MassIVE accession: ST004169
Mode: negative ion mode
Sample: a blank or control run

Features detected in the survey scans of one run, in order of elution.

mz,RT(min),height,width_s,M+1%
102.063,3.60,1.3e5,47,-
192.004,3.60,1.2e5,35,-
271.227,3.60,1.1e5,45,-
210.025,3.60,1.1e5,45,-
125.013,3.60,7.0e4,16,-
205.007,3.63,1.4e5,97,-
142.014,3.63,1.3e5,18,-
232.046,3.63,1.0e5,34,-
204.987,3.63,9.4e4,10,-
121.039,3.63,9.2e4,16,-
210.051,3.63,8.7e4,18,-
248.079,3.66,1.6e5,77,-
368.054,3.66,1.4e5,95,-
251.024,3.66,1.3e5,59,-
178.024,3.66,1.1e5,61,-
177.012,3.66,8.9e4,28,-
149.943,3.66,8.3e4,39,-
136.008,3.69,1.7e5,10,-
351.027,3.69,1.6e5,184,-
128.011,3.69,1.4e5,103,-
172.014,3.69,1.4e5,32,-
146.017,3.69,1.4e5,45,-
152.070,3.69,1.3e5,91,-
128.070,3.69,1.2e5,43,-
277.994,3.69,1.1e5,39,-
357.047,3.73,1.2e5,31,-
186.996,3.73,1.0e5,10,-
155.992,3.73,9.6e4,25,-
268.010,3.73,8.2e4,33,-
220.036,3.73,8.2e4,16,-
250.036,3.76,1.1e5,47,-
242.031,3.76,1.1e5,37,-
157.963,3.76,1.0e5,36,-
257.021,3.76,9.2e4,14,-
303.037,3.79,1.1e5,26,-
293.053,3.79,9.5e4,22,-
177.040,3.79,7.4e4,18,-
105.018,3.82,1.2e5,35,-
395.046,3.82,1.2e5,36,-
199.096,3.82,9.5e4,28,-
406.042,3.82,8.2e4,14,-
164.003,3.86,1.5e5,28,-
216.999,3.86,1.4e5,200,-
136.941,3.86,1.1e5,14,-
296.042,3.86,1.0e5,12,-
150.042,3.86,8.0e4,12,-
110.071,3.86,7.6e4,20,-
93.000,3.89,1.4e5,27,-
200.028,3.89,9.6e4,25,-
221.153,3.93,8.1e4,25,-
134.034,3.96,1.7e5,71,-
82.028,3.96,1.3e5,101,-
238.107,3.96,1.1e5,63,-
161.017,3.96,1.0e5,24,-
327.037,3.96,1.0e5,17,-
278.042,3.96,1.0e5,51,-
141.090,3.96,9.3e4,33,-
170.995,3.99,1.6e5,132,-
253.216,3.99,1.6e5,25,-
311.167,3.99,1.4e5,130,-
208.039,3.99,1.2e5,47,-
182.011,3.99,8.6e4,13,-
199.036,3.99,6.0e4,9,-
409.053,4.02,1.4e5,150,-
199.133,4.05,1.5e5,350,-
80.010,4.05,1.4e5,83,-
148.009,4.05,1.3e5,20,-
249.999,4.05,1.2e5,51,-
173.117,4.05,1.1e5,117,-
306.036,4.05,8.8e4,22,-
291.026,4.09,1.0e5,20,-
98.965,4.09,1.0e5,57,-
95.024,4.09,8.7e4,16,-
131.011,4.09,8.2e4,55,-
119.033,4.12,1.7e5,44,-
277.183,4.12,1.1e5,148,-
115.050,4.12,8.8e4,19,-
210.079,4.12,8.7e4,26,-
107.049,4.12,8.1e4,14,-
256.036,4.15,1.2e5,29,-
337.021,4.15,1.2e5,14,-
157.964,4.15,8.9e4,33,-
154.049,4.15,6.8e4,12,-
141.936,4.18,1.5e5,42,-
377.140,4.18,1.4e5,53,-
172.014,4.18,1.2e5,18,-
277.994,4.18,1.1e5,16,-
155.106,4.18,9.8e4,24,-
186.996,4.18,9.3e4,10,-
250.036,4.22,1.1e5,36,-
164.679,4.22,1.0e5,16,-
177.040,4.22,8.3e4,12,-
123.055,4.25,1.6e5,16,-
118.040,4.25,1.2e5,28,-
140.034,4.25,1.0e5,25,-
210.051,4.25,9.3e4,24,-
169.998,4.25,8.5e4,28,-
156.011,4.25,7.3e4,41,-
161.017,4.25,7.2e4,26,-
232.046,4.25,6.7e4,16,-
303.037,4.29,1.2e5,24,-
162.029,4.29,9.3e4,79,-
257.021,4.29,8.4e4,20,-
184.937,4.29,8.3e4,16,-
166.024,4.32,1.2e5,22,-
260.042,4.32,1.2e5,57,-
174.980,4.32,1.1e5,46,-
189.023,4.32,1.0e5,44,-
121.039,4.32,9.8e4,22,-
271.227,4.32,9.7e4,62,-
173.044,4.32,9.5e4,12,-
136.039,4.32,6.6e4,22,-
153.029,4.35,1.1e5,142,-
169.909,4.35,9.3e4,36,-
142.014,4.35,8.0e4,33,-
150.042,4.35,7.5e4,20,-
228.204,4.39,1.1e5,130,-
296.031,4.39,1.0e5,29,-
279.251,4.39,8.1e4,32,-
236.031,4.42,9.9e4,28,-
331.031,4.42,9.5e4,18,-
242.031,4.42,8.6e4,22,-
167.008,4.45,1.2e5,83,-
231.999,4.45,6.4e4,16,-
164.016,4.48,1.3e5,51,-
216.015,4.48,1.2e5,37,-
156.102,4.48,1.0e5,33,-
180.522,4.48,8.1e4,18,-
275.031,4.51,1.2e5,103,-
338.053,4.51,1.2e5,57,-
316.042,4.51,8.5e4,14,-
128.011,4.55,1.3e5,37,-
218.023,4.55,9.9e4,37,-
251.050,4.55,9.2e4,49,-
354.096,4.58,1.6e5,10,-
253.085,4.58,1.4e5,8,-
278.042,4.58,1.4e5,103,-
139.013,4.58,1.3e5,297,-
103.997,4.58,1.1e5,67,-
242.175,4.58,9.7e4,46,-
172.096,4.58,9.0e4,39,-
192.004,4.58,8.5e4,14,-
126.018,4.58,6.6e4,26,-
172.014,4.61,1.1e5,12,-
211.036,4.61,1.1e5,53,-
211.025,4.61,9.6e4,32,-
210.025,4.61,9.5e4,20,-
239.058,4.61,8.4e4,26,-
213.148,4.61,7.8e4,30,-
137.023,4.65,1.4e5,42,-
327.037,4.65,1.1e5,30,-
112.022,4.65,9.7e4,14,-
213.988,4.65,7.8e4,26,-
337.021,4.68,1.1e5,16,-
124.002,4.68,8.1e4,31,-
177.040,4.68,7.9e4,22,-
110.071,4.68,7.7e4,30,-
225.043,4.68,6.7e4,12,-
220.177,4.71,1.3e5,28,-
238.046,4.71,1.1e5,20,-
138.942,4.71,1.1e5,48,-
200.172,4.71,9.6e4,14,-
141.091,4.71,8.8e4,22,-
131.010,4.71,8.1e4,22,-
167.052,4.71,6.9e4,8,-
225.023,4.75,1.5e5,170,-
368.035,4.75,1.4e5,32,-
79.955,4.75,1.3e5,54,-
303.232,4.75,1.2e5,30,-
297.026,4.75,1.1e5,45,-
216.004,4.78,1.4e5,292,-
149.009,4.78,1.1e5,89,-
208.011,4.78,1.0e5,38,-
193.025,4.78,9.0e4,40,-
249.999,4.78,8.5e4,26,-
149.976,4.78,8.4e4,16,-
170.081,4.81,1.3e5,175,-
114.935,4.81,1.1e5,82,-
128.011,4.84,1.5e5,38,-
112.002,4.84,1.3e5,38,-
248.079,4.84,1.2e5,105,-
177.012,4.84,9.8e4,54,-
266.031,4.84,9.5e4,34,-
297.152,4.84,8.1e4,24,-
409.053,4.88,1.3e5,89,-
398.019,4.88,1.2e5,18,-
178.024,4.88,1.2e5,37,-
256.036,4.88,1.0e5,52,-
260.042,4.88,8.9e4,38,-
205.007,4.88,7.9e4,36,-
199.036,4.88,7.7e4,28,-
331.031,4.88,7.5e4,14,-
406.042,4.88,7.1e4,10,-
149.944,4.88,6.3e4,16,-
204.018,4.91,1.2e5,76,-
303.037,4.91,8.1e4,16,-
166.024,4.91,7.0e4,18,-
276.015,4.94,8.2e4,38,-
312.026,4.94,7.9e4,26,-
135.018,4.94,7.1e4,18,-
